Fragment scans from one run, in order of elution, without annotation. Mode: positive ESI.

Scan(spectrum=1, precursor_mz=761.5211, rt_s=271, mz_array=np.array([243.099, 269.228, 270.235, 283.244, 731.511, 732.518, 758.530, 759.515, 759.565, 761.521]), intensity_array=np.array([14, 18, 17, 14, 93, 22, 14, 20, 17, 999]))

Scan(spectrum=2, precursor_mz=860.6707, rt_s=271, mz_array=np.array([89.015, 133.051, 219.151, 245.132, 269.229, 289.162, 297.263, 298.266, 858.631, 860.663]), intensity_array=np.array([128, 245, 98, 133, 579, 96, 999, 202, 132, 172]))

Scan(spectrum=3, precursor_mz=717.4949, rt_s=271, mz_array=np.array([171.033, 321.186, 551.317, 607.384, 621.418, 687.482, 714.504, 715.421, 715.491, 717.494]), intensity_array=np.array([25, 31, 25, 31, 27, 53, 44, 24, 123, 999]))

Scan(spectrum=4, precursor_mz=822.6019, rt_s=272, mz_array=np.array([133.050, 245.134, 283.248, 289.164, 309.265, 819.566, 820.569, 822.598]), intensity_array=np.array([39, 42, 37, 46, 93, 799, 551, 999]))

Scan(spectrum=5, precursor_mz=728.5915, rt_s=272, mz_array=np.array([85.056, 89.016, 117.053, 133.050, 177.083, 221.114, 269.229, 341.329, 711.564, 728.594]), intensity_array=np.array([87, 569, 92, 999, 548, 117, 98, 120, 186, 253]))

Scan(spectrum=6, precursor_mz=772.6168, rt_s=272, mz_array=np.array([89.015, 133.050, 161.065, 175.082, 177.083, 269.228, 270.232, 297.263, 298.266, 745.526]), intensity_array=np.array([81, 235, 60, 60, 103, 999, 204, 258, 76, 42]))

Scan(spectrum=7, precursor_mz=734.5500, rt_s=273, mz_array=np.array([382.265, 731.520, 732.518, 734.549]), intensity_array=np.array([13, 114, 75, 999]))

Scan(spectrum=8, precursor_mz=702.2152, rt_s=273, mz_array=np.array([223.040, 225.021, 299.045, 355.057, 356.056, 359.018, 419.231, 699.487, 699.534, 700.493]), intensity_array=np.array([322, 240, 373, 691, 227, 414, 260, 999, 452, 508]))

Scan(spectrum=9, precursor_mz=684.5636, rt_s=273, mz_array=np.array([85.056, 89.016, 133.050, 177.083, 221.115, 269.229, 341.327, 415.244, 667.537, 684.559]), intensity_array=np.array([97, 571, 999, 448, 107, 171, 96, 90, 141, 116]))

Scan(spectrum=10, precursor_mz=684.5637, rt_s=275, mz_array=np.array([89.016, 133.051, 177.082, 269.229, 357.139, 487.304, 575.379, 667.528, 681.490, 682.493]), intensity_array=np.array([389, 999, 292, 815, 438, 151, 160, 184, 317, 342]))

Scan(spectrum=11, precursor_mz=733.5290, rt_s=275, mz_array=np.array([239.143, 269.226, 730.524, 731.509, 733.527]), intensity_array=np.array([57, 37, 53, 907, 999]))

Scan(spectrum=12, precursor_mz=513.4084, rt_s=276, mz_array=np.array([511.393, 513.409]), intensity_array=np.array([131, 999]))

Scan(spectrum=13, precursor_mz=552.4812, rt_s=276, mz_array=np.array([89.016, 133.050, 171.109, 175.080, 177.082, 221.094, 227.178, 228.179, 550.412, 550.625]), intensity_array=np.array([386, 593, 197, 152, 374, 182, 999, 210, 125, 304]))

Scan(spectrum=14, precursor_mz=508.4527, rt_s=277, mz_array=np.array([89.015, 107.029, 123.042, 133.050, 151.065, 178.069, 199.069, 255.136, 297.263, 298.264]), intensity_array=np.array([450, 105, 105, 348, 109, 87, 90, 416, 999, 180]))

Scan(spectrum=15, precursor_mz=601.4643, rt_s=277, mz_array=np.array([123.005, 123.043, 124.050, 191.080, 297.226, 357.134, 598.362, 598.452, 599.448, 601.462]), intensity_array=np.array([38, 40, 31, 36, 33, 31, 35, 45, 406, 999]))

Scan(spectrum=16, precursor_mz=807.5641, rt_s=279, mz_array=np.array([133.050, 144.015, 175.080, 311.278, 325.257, 389.121, 803.568, 804.584, 805.549, 807.564]), intensity_array=np.array([14, 21, 14, 11, 12, 11, 12, 39, 111, 999]))

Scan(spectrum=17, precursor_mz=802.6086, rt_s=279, mz_array=np.array([89.016, 133.050, 175.082, 177.083, 184.045, 231.152, 255.210, 275.183, 297.263, 802.611]), intensity_array=np.array([318, 495, 310, 318, 213, 399, 999, 392, 205, 374]))

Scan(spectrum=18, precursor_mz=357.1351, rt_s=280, mz_array=np.array([72.952, 87.000, 87.979, 103.034, 111.003, 113.021, 165.097, 354.361, 355.270, 357.135]), intensity_array=np.array([42, 36, 81, 57, 42, 42, 44, 50, 59, 999]))

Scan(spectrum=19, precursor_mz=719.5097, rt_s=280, mz_array=np.array([491.297, 495.261, 551.327, 552.338, 607.393, 663.452, 716.534, 717.496, 717.547, 719.510]), intensity_array=np.array([15, 50, 51, 14, 38, 13, 23, 63, 129, 999]))

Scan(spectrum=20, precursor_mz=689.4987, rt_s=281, mz_array=np.array([121.065, 195.111, 281.161, 326.325, 357.138, 358.136, 686.438, 686.532, 687.489, 689.498]), intensity_array=np.array([13, 25, 14, 27, 117, 26, 47, 18, 99, 999]))

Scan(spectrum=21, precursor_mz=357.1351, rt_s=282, mz_array=np.array([87.979, 111.003, 123.041, 135.045, 203.085, 354.351, 355.362, 357.136]), intensity_array=np.array([36, 42, 25, 31, 31, 30, 31, 999]))

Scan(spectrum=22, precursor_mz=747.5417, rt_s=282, mz_array=np.array([283.246, 284.249, 366.361, 463.264, 575.349, 745.527, 747.541]), intensity_array=np.array([32, 45, 49, 50, 30, 688, 999]))

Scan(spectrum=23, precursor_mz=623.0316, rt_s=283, mz_array=np.array([393.961, 413.968, 415.963, 455.981, 475.988, 477.983, 540.003, 541.007, 558.014, 623.031]), intensity_array=np.array([192, 143, 81, 143, 172, 328, 858, 104, 277, 999]))

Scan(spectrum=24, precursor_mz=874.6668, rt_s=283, mz_array=np.array([175.082, 219.114, 283.246, 284.249, 311.280, 874.668]), intensity_array=np.array([52, 46, 999, 209, 71, 111]))

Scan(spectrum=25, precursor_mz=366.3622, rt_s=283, mz_array=np.array([284.277, 285.282, 366.361]), intensity_array=np.array([999, 184, 147]))

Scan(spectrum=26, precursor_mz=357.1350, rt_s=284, mz_array=np.array([87.976, 119.047, 131.047, 149.102, 169.060, 177.094, 179.082, 203.089, 357.133]), intensity_array=np.array([98, 41, 37, 51, 42, 56, 56, 43, 999]))

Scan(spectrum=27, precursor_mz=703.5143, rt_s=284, mz_array=np.array([133.052, 283.246, 284.249, 419.231, 700.489, 700.541, 701.500, 703.515]), intensity_array=np.array([10, 16, 18, 11, 14, 12, 254, 999]))

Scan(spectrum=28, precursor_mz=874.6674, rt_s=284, mz_array=np.array([161.066, 187.083, 245.134, 283.246, 284.249, 289.163, 311.279, 312.283, 872.646, 874.661]), intensity_array=np.array([61, 43, 78, 573, 91, 70, 999, 175, 113, 59]))

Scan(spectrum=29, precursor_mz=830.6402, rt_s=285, mz_array=np.array([219.115, 283.246, 284.250, 311.279, 830.639]), intensity_array=np.array([44, 999, 185, 113, 90]))

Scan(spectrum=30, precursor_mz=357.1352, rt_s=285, mz_array=np.array([87.979, 97.024, 123.035, 123.080, 142.905, 144.902, 169.054, 209.050, 355.140, 357.135]), intensity_array=np.array([38, 44, 38, 54, 131, 47, 52, 40, 259, 999]))

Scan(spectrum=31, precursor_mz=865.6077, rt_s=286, mz_array=np.array([133.050, 232.157, 269.229, 270.234, 275.183, 727.404, 861.612, 862.617, 863.641, 865.607]), intensity_array=np.array([15, 11, 19, 11, 11, 10, 24, 42, 73, 999]))

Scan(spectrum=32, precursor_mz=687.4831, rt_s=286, mz_array=np.array([175.083, 355.143, 357.134, 358.138, 649.385, 650.386, 651.387, 684.495, 685.440, 687.483]), intensity_array=np.array([30, 92, 214, 47, 184, 107, 77, 119, 243, 999]))

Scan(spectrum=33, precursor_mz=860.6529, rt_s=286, mz_array=np.array([133.051, 175.081, 177.084, 269.230, 275.182, 309.263, 310.270, 321.193, 857.653, 860.652]), intensity_array=np.array([999, 356, 266, 916, 597, 917, 442, 440, 247, 463]))

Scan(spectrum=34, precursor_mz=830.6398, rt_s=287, mz_array=np.array([245.132, 283.246, 289.164, 311.279, 312.284, 828.622]), intensity_array=np.array([77, 247, 75, 999, 226, 70]))

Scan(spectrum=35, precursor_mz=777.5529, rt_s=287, mz_array=np.array([115.037, 117.053, 133.050, 175.106, 184.045, 505.332, 679.465, 774.561, 775.540, 777.552]), intensity_array=np.array([16, 27, 13, 21, 12, 30, 16, 26, 108, 999]))

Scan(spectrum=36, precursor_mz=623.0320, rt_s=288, mz_array=np.array([393.961, 413.968, 415.964, 455.981, 475.988, 477.982, 540.004, 541.007, 558.014, 623.032]), intensity_array=np.array([217, 120, 113, 212, 262, 358, 861, 134, 313, 999]))

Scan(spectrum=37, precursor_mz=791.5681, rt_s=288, mz_array=np.array([788.051, 788.553, 789.554, 791.565]), intensity_array=np.array([43, 43, 999, 300]))

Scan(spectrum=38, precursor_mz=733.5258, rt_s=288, mz_array=np.array([123.004, 283.248, 357.135, 457.344, 491.289, 729.521, 730.544, 731.331, 731.512, 733.526]), intensity_array=np.array([6, 11, 6, 8, 19, 5, 18, 5, 123, 999]))

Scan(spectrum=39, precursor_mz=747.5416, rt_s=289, mz_array=np.array([283.244, 284.249, 285.252, 550.518, 745.527, 747.543]), intensity_array=np.array([20, 32, 18, 13, 330, 999]))

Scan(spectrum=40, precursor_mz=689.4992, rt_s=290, mz_array=np.array([357.136, 358.143, 686.432, 686.499, 687.362, 687.483, 689.499]), intensity_array=np.array([121, 41, 39, 72, 26, 519, 999]))

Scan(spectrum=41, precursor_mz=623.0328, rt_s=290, mz_array=np.array([331.942, 393.962, 413.966, 415.964, 455.980, 475.988, 477.983, 540.003, 558.015, 623.032]), intensity_array=np.array([94, 147, 98, 103, 197, 178, 325, 871, 304, 999]))

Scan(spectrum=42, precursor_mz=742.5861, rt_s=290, mz_array=np.array([283.245, 284.251, 285.255, 289.161, 311.281, 312.288, 463.260, 607.384, 739.461, 740.542]), intensity_array=np.array([999, 273, 65, 58, 609, 110, 58, 57, 107, 62]))

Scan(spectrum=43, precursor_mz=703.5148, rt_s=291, mz_array=np.array([283.247, 284.248, 285.252, 292.217, 306.239, 336.248, 349.259, 394.295, 701.500, 703.515]), intensity_array=np.array([13, 15, 6, 6, 11, 6, 7, 7, 55, 999]))

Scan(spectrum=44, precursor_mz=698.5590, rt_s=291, mz_array=np.array([283.245, 284.249]), intensity_array=np.array([999, 198]))

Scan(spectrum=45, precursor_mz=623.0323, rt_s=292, mz_array=np.array([393.961, 413.969, 415.961, 455.981, 475.988, 477.985, 540.003, 541.005, 558.013, 623.032]), intensity_array=np.array([206, 128, 119, 183, 202, 294, 908, 105, 254, 999]))

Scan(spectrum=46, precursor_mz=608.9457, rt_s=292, mz_array=np.array([173.125, 283.244, 383.130, 439.196, 440.198, 495.262, 496.262, 551.327, 552.328, 606.428]), intensity_array=np.array([251, 275, 165, 999, 292, 799, 230, 356, 81, 85]))

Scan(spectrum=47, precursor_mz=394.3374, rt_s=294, mz_array=np.array([134.061, 135.064, 322.240, 323.245, 324.248, 394.337]), intensity_array=np.array([165, 12, 58, 55, 11, 999]))

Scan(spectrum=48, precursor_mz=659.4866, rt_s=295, mz_array=np.array([233.089, 292.218, 409.290, 495.260, 551.325, 656.516, 657.361, 657.476, 657.538, 659.486]), intensity_array=np.array([12, 30, 15, 44, 31, 19, 16, 85, 15, 999]))

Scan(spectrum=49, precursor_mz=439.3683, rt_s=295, mz_array=np.array([98.942, 121.062, 179.040, 235.111, 237.083, 251.104, 325.223, 437.235, 437.354, 439.368]), intensity_array=np.array([37, 29, 21, 20, 35, 21, 21, 106, 34, 999]))

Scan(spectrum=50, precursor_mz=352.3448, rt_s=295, mz_array=np.array([86.052, 103.035, 123.004, 123.041, 186.155, 200.210, 221.063, 235.067, 293.122, 352.345]), intensity_array=np.array([86, 36, 35, 52, 98, 41, 33, 26, 85, 999]))

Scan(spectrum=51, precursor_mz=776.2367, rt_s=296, mz_array=np.array([167.026, 223.041, 284.992, 299.046, 355.058, 356.056, 359.017, 371.090, 429.082, 773.577]), intensity_array=np.array([214, 340, 294, 670, 999, 360, 454, 248, 197, 348]))

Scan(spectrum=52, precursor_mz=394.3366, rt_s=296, mz_array=np.array([95.045, 109.060, 134.060, 223.071, 312.312, 319.170, 322.246, 323.248, 377.165, 394.339]), intensity_array=np.array([65, 88, 122, 112, 76, 74, 120, 83, 98, 999]))

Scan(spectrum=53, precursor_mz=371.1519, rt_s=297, mz_array=np.array([69.019, 93.025, 121.063, 123.045, 124.050, 137.061, 193.055, 368.414, 369.415, 371.152]), intensity_array=np.array([33, 37, 57, 46, 34, 34, 32, 627, 365, 999]))

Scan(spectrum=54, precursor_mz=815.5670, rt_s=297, mz_array=np.array([117.053, 157.072, 175.103, 389.239, 447.284, 505.331, 563.378, 621.418, 679.461, 815.567]), intensity_array=np.array([61, 58, 90, 82, 96, 96, 66, 48, 53, 999]))

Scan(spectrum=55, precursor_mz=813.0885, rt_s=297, mz_array=np.array([117.052, 157.089, 175.104, 233.152, 309.265, 389.240, 447.286, 505.332, 621.417, 679.461]), intensity_array=np.array([940, 499, 999, 541, 417, 571, 651, 481, 725, 504]))

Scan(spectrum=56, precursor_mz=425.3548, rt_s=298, mz_array=np.array([71.036, 81.024, 109.025, 127.039, 155.038, 181.054, 383.153, 385.174, 423.338, 425.358]), intensity_array=np.array([186, 209, 354, 331, 999, 77, 338, 100, 443, 87]))

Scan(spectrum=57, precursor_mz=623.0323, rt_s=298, mz_array=np.array([393.960, 413.970, 415.964, 455.979, 475.987, 477.983, 540.003, 541.007, 558.013, 623.031]), intensity_array=np.array([193, 140, 114, 155, 186, 386, 819, 111, 264, 999]))

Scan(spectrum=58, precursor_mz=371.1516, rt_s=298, mz_array=np.array([95.043, 123.005, 123.043, 124.048, 169.057, 179.039, 179.079, 368.412, 369.419, 371.151]), intensity_array=np.array([35, 31, 72, 32, 57, 36, 35, 499, 336, 999]))

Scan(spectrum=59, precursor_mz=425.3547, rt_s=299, mz_array=np.array([71.037, 81.024, 85.056, 109.026, 109.061, 127.038, 155.039, 156.043, 383.152, 423.337]), intensity_array=np.array([156, 226, 191, 327, 74, 292, 999, 74, 89, 329]))

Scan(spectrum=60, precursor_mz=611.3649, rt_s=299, mz_array=np.array([387.105, 443.170, 444.173, 499.235, 500.239, 501.240, 555.300, 556.305, 611.362]), intensity_array=np.array([90, 359, 98, 999, 339, 53, 240, 91, 43]))

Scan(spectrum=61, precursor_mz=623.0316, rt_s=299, mz_array=np.array([331.939, 393.960, 413.968, 415.962, 455.979, 475.988, 477.983, 540.002, 558.012, 623.032]), intensity_array=np.array([95, 232, 135, 107, 171, 173, 317, 843, 273, 999]))

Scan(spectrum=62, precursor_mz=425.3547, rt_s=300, mz_array=np.array([71.037, 81.024, 85.056, 109.024, 127.039, 155.038, 156.042]), intensity_array=np.array([145, 268, 185, 308, 249, 999, 70]))

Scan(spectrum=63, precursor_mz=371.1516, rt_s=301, mz_array=np.array([93.027, 111.042, 119.048, 123.042, 135.047, 151.076, 209.053, 368.412, 369.418, 371.152]), intensity_array=np.array([26, 28, 32, 77, 27, 33, 51, 444, 244, 999]))

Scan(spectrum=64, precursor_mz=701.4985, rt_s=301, mz_array=np.array([231.152, 275.184, 283.247, 284.248, 292.217, 365.255, 371.155, 372.157, 699.530, 701.499]), intensity_array=np.array([12, 13, 28, 24, 14, 14, 28, 19, 14, 999]))

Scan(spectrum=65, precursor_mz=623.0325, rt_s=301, mz_array=np.array([393.961, 413.967, 415.963, 455.980, 475.988, 477.983, 540.003, 541.004, 558.015, 623.032]), intensity_array=np.array([168, 114, 111, 153, 192, 321, 875, 108, 293, 999]))

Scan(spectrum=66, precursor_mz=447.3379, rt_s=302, mz_array=np.array([123.042, 123.079, 124.049, 135.080, 148.990, 149.065, 175.083, 321.188, 445.311, 447.338]), intensity_array=np.array([78, 36, 65, 26, 77, 27, 25, 78, 51, 999]))

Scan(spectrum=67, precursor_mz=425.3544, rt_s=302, mz_array=np.array([71.037, 81.024, 85.056, 109.025, 127.038, 139.076, 155.038, 156.042, 173.052, 203.105]), intensity_array=np.array([127, 236, 138, 334, 310, 53, 999, 79, 51, 40]))

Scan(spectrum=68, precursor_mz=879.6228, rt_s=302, mz_array=np.array([133.051, 175.082, 232.153, 275.182, 283.248, 284.249, 875.654, 876.647, 877.662, 879.623]), intensity_array=np.array([18, 13, 10, 9, 18, 20, 12, 23, 47, 999]))

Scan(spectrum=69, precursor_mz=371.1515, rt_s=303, mz_array=np.array([119.047, 121.064, 133.032, 133.065, 135.043, 203.120, 284.989, 368.414, 369.415, 371.150]), intensity_array=np.array([25, 43, 29, 35, 25, 26, 46, 275, 110, 999]))

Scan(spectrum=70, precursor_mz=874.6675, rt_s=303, mz_array=np.array([133.050, 175.082, 177.083, 231.151, 255.212, 275.184, 283.244, 447.337, 448.341, 449.347]), intensity_array=np.array([160, 80, 92, 97, 110, 77, 228, 999, 352, 76]))

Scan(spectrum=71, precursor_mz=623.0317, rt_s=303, mz_array=np.array([331.940, 393.961, 415.966, 455.981, 475.986, 477.983, 540.003, 541.005, 558.014, 623.032]), intensity_array=np.array([110, 186, 125, 150, 198, 361, 880, 122, 278, 999]))

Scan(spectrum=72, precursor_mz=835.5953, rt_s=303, mz_array=np.array([117.053, 133.030, 175.084, 231.152, 275.182, 284.254, 831.621, 832.627, 833.578, 835.596]), intensity_array=np.array([11, 7, 10, 10, 11, 8, 7, 14, 40, 999]))

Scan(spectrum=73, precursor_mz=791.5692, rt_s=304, mz_array=np.array([133.052, 231.152, 283.246, 367.159, 371.152, 535.322, 788.598, 789.552, 789.600, 791.568]), intensity_array=np.array([12, 8, 7, 7, 45, 7, 14, 45, 27, 999]))

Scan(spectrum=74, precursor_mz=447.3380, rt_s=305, mz_array=np.array([148.990, 149.995, 167.003, 321.194, 447.338]), intensity_array=np.array([906, 78, 70, 48, 999]))

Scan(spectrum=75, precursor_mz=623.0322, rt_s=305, mz_array=np.array([393.959, 413.968, 415.962, 455.979, 475.988, 477.985, 540.003, 541.003, 558.014, 623.032]), intensity_array=np.array([175, 126, 99, 171, 191, 322, 856, 94, 307, 999]))

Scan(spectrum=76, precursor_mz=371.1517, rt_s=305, mz_array=np.array([115.036, 121.064, 149.095, 175.084, 177.095, 368.378, 368.414, 369.382, 369.415, 371.152]), intensity_array=np.array([68, 141, 67, 63, 72, 142, 483, 71, 171, 999]))

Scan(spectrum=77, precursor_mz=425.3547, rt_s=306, mz_array=np.array([71.037, 81.024, 85.056, 109.025, 127.038, 155.038, 156.043]), intensity_array=np.array([84, 299, 145, 421, 336, 999, 72]))

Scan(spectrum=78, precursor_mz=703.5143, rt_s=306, mz_array=np.array([111.079, 133.029, 155.038, 309.266, 371.152, 447.264, 700.554, 701.432, 701.500, 703.515]), intensity_array=np.array([11, 8, 7, 7, 7, 21, 17, 20, 40, 999]))

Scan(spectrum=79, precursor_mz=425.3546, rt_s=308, mz_array=np.array([71.037, 81.024, 85.056, 109.024, 110.028, 127.039, 155.038, 156.041]), intensity_array=np.array([102, 345, 182, 367, 44, 366, 999, 88]))

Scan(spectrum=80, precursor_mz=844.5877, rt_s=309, mz_array=np.array([117.052, 175.104, 311.281, 389.242, 447.287, 505.332, 563.374, 621.416, 737.503, 844.588]), intensity_array=np.array([99, 79, 128, 92, 92, 124, 94, 103, 75, 999]))

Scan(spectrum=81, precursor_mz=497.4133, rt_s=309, mz_array=np.array([123.004, 123.079, 151.077, 155.039, 163.118, 220.115, 237.083, 341.248, 495.398, 497.412]), intensity_array=np.array([44, 48, 43, 80, 73, 50, 48, 59, 394, 999]))

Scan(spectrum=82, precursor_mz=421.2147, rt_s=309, mz_array=np.array([71.037, 81.024, 85.058, 109.025, 127.039, 155.038, 173.051, 292.194, 341.253, 342.258]), intensity_array=np.array([41, 331, 118, 466, 400, 775, 44, 57, 999, 175]))

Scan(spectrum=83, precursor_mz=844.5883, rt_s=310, mz_array=np.array([117.053, 175.104, 389.240, 447.289, 505.332, 621.415, 679.463, 737.509, 795.547, 844.587]), intensity_array=np.array([102, 66, 61, 106, 68, 79, 72, 74, 60, 999]))

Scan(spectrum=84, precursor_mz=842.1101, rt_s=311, mz_array=np.array([117.052, 175.103, 186.096, 233.154, 269.228, 447.287, 505.330, 563.375, 621.419, 679.463]), intensity_array=np.array([748, 999, 609, 519, 674, 616, 778, 803, 576, 749]))

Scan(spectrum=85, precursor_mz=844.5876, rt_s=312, mz_array=np.array([117.052, 133.050, 177.085, 186.096, 297.262, 389.243, 447.284, 505.329, 621.416, 844.589]), intensity_array=np.array([112, 181, 102, 103, 155, 131, 147, 145, 135, 999]))

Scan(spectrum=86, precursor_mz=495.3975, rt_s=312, mz_array=np.array([119.045, 123.006, 124.049, 137.060, 155.071, 221.090, 225.127, 363.169, 493.312, 495.398]), intensity_array=np.array([25, 32, 70, 40, 25, 37, 26, 26, 24, 999]))

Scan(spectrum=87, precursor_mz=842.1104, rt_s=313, mz_array=np.array([117.052, 133.050, 175.104, 269.228, 275.185, 297.262, 447.287, 505.333, 621.422, 679.463]), intensity_array=np.array([603, 607, 509, 654, 798, 999, 482, 638, 732, 549]))

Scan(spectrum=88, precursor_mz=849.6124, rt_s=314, mz_array=np.array([123.003, 133.052, 184.113, 269.229, 275.183, 845.594, 846.093, 846.638, 847.598, 849.614]), intensity_array=np.array([14, 34, 16, 14, 17, 31, 37, 64, 71, 999]))

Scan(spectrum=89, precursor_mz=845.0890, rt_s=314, mz_array=np.array([133.051, 269.231, 275.183, 297.264, 389.242, 621.421, 679.463, 841.636, 842.638, 845.089]), intensity_array=np.array([379, 225, 354, 428, 242, 203, 146, 184, 179, 999]))

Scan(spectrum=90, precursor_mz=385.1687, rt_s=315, mz_array=np.array([81.023, 98.944, 107.009, 107.044, 121.062, 158.071, 255.102, 383.262, 383.321, 385.169]), intensity_array=np.array([48, 38, 37, 47, 34, 34, 43, 35, 271, 999]))

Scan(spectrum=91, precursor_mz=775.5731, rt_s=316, mz_array=np.array([311.281, 312.287, 371.160, 495.258, 509.379, 645.432, 693.486, 772.599, 773.558, 775.572]), intensity_array=np.array([18, 16, 10, 10, 11, 10, 14, 17, 154, 999]))

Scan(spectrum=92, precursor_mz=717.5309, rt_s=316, mz_array=np.array([123.043, 299.044, 429.313, 447.263, 495.262, 551.326, 607.390, 663.447, 715.515, 717.531]), intensity_array=np.array([8, 8, 9, 29, 38, 23, 28, 8, 79, 999]))

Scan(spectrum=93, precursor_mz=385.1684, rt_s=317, mz_array=np.array([95.043, 97.021, 107.044, 109.025, 123.042, 124.051, 135.084, 367.323, 383.315, 385.168]), intensity_array=np.array([64, 120, 51, 170, 48, 44, 37, 50, 53, 999]))

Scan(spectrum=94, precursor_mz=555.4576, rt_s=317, mz_array=np.array([473.339, 474.342, 475.342, 553.442, 555.457]), intensity_array=np.array([367, 92, 18, 132, 999]))

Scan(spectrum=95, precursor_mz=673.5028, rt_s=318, mz_array=np.array([124.048, 403.235, 409.167, 429.306, 473.341, 547.292, 621.371, 670.464, 671.489, 673.504]), intensity_array=np.array([22, 86, 18, 30, 24, 21, 25, 26, 260, 999]))

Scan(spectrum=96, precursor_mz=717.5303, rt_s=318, mz_array=np.array([297.263, 385.169, 439.193, 495.258, 551.330, 607.387, 663.460, 714.556, 715.516, 717.532]), intensity_array=np.array([123, 66, 74, 165, 298, 122, 116, 111, 487, 999]))

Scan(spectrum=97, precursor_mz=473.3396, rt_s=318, mz_array=np.array([124.048, 251.026, 252.026, 283.247, 307.094, 308.095, 363.160, 364.161, 419.223, 473.339]), intensity_array=np.array([30, 498, 41, 46, 596, 105, 364, 49, 30, 999]))

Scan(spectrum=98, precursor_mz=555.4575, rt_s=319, mz_array=np.array([473.339, 474.342, 475.344, 553.442, 555.457]), intensity_array=np.array([251, 70, 13, 19, 999]))

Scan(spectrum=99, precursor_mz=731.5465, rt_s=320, mz_array=np.array([649.450, 650.455, 651.455, 729.532, 729.583, 731.547]), intensity_array=np.array([999, 298, 77, 159, 114, 580]))

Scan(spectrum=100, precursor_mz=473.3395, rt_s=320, mz_array=np.array([123.043, 251.026, 252.030, 283.246, 284.250, 307.093, 308.098, 363.161, 364.163, 473.339]), intensity_array=np.array([50, 979, 101, 212, 42, 999, 99, 937, 144, 702]))

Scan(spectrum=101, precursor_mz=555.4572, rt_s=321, mz_array=np.array([307.093, 363.163, 473.338, 474.343, 553.339, 553.442, 555.458]), intensity_array=np.array([9, 17, 189, 53, 10, 99, 999]))

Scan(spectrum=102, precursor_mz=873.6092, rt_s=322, mz_array=np.array([117.053, 175.104, 186.097, 233.154, 447.285, 505.332, 563.377, 621.420, 679.464, 873.608]), intensity_array=np.array([97, 89, 85, 70, 99, 93, 75, 103, 100, 999]))

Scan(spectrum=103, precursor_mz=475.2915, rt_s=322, mz_array=np.array([251.026, 252.029, 283.246, 284.247, 307.094, 308.097, 363.160, 364.162, 449.164, 473.338]), intensity_array=np.array([887, 124, 351, 86, 999, 218, 693, 155, 52, 292]))

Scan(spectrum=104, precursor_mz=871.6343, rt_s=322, mz_array=np.array([117.052, 175.103, 186.096, 389.241, 447.286, 563.372, 621.415, 679.460, 737.505, 795.545]), intensity_array=np.array([771, 999, 639, 610, 627, 542, 757, 756, 563, 598]))

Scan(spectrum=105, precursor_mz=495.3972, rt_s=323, mz_array=np.array([123.005, 123.042, 124.050, 135.082, 243.099, 253.156, 307.096, 363.163, 493.303, 495.398]), intensity_array=np.array([16, 30, 33, 27, 23, 107, 31, 20, 18, 999]))

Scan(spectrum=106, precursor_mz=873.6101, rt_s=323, mz_array=np.array([117.053, 175.104, 233.153, 447.287, 505.334, 563.374, 621.418, 679.459, 737.505, 873.609]), intensity_array=np.array([85, 98, 76, 91, 74, 101, 104, 112, 103, 999]))

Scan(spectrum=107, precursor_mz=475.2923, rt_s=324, mz_array=np.array([225.089, 251.026, 252.029, 283.245, 307.093, 308.099, 363.161, 364.165, 365.165, 473.339]), intensity_array=np.array([223, 999, 67, 110, 886, 144, 603, 167, 43, 114]))

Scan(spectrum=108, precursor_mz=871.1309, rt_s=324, mz_array=np.array([117.052, 175.104, 186.097, 233.153, 389.241, 447.287, 505.329, 563.375, 621.414, 679.465]), intensity_array=np.array([999, 888, 573, 697, 920, 891, 846, 832, 906, 917]))

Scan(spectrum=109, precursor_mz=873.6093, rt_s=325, mz_array=np.array([117.052, 175.104, 186.096, 389.243, 447.284, 505.329, 563.375, 621.419, 679.467, 873.610]), intensity_array=np.array([107, 83, 102, 98, 95, 80, 109, 105, 103, 999]))

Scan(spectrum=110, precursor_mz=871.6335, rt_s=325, mz_array=np.array([117.053, 175.103, 233.155, 389.241, 447.286, 505.329, 563.373, 621.421, 679.464, 737.504]), intensity_array=np.array([922, 948, 857, 727, 713, 673, 762, 999, 984, 716]))

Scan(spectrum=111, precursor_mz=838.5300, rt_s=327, mz_array=np.array([109.062, 111.040, 125.059, 139.041, 149.100, 151.115, 153.059, 167.113, 195.112, 196.115]), intensity_array=np.array([216, 45, 91, 192, 260, 299, 65, 258, 999, 131]))

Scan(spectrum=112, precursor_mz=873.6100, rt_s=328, mz_array=np.array([80.985, 175.104, 389.241, 447.287, 505.329, 563.377, 621.415, 679.459, 737.505, 873.606]), intensity_array=np.array([120, 117, 96, 120, 136, 245, 136, 144, 160, 999]))

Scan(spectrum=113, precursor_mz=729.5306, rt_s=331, mz_array=np.array([312.281, 385.168, 386.170, 387.171, 611.448, 685.434, 686.437, 726.563, 727.571, 729.531]), intensity_array=np.array([16, 117, 69, 21, 20, 27, 29, 32, 33, 999]))

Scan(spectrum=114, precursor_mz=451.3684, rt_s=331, mz_array=np.array([109.061, 123.042, 124.049, 135.083, 448.247, 448.307, 449.209, 449.272, 449.382, 451.370]), intensity_array=np.array([60, 29, 122, 34, 32, 31, 37, 44, 34, 999]))

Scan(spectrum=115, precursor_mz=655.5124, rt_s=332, mz_array=np.array([97.021, 133.049, 197.052, 269.228, 385.169, 621.505, 652.511, 653.348, 653.500, 655.514]), intensity_array=np.array([75, 72, 50, 110, 133, 53, 92, 53, 352, 999]))

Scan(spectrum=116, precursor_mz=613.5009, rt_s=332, mz_array=np.array([611.486, 613.502]), intensity_array=np.array([282, 999]))

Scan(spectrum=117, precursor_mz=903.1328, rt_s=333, mz_array=np.array([117.053, 133.050, 177.084, 186.098, 233.152, 311.279, 505.332, 679.463, 901.631, 903.132]), intensity_array=np.array([102, 89, 83, 80, 91, 122, 78, 91, 83, 999]))

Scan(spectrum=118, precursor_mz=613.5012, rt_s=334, mz_array=np.array([611.485, 613.501]), intensity_array=np.array([356, 999]))

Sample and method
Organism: Pseudo-nitzschia multistriata
Acquired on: impact HD
Sample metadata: extract: methanol; C18 solid phase extraction; material: culture supernatant (exometabolome)
Project: Pseudo-nitzschia multistriata
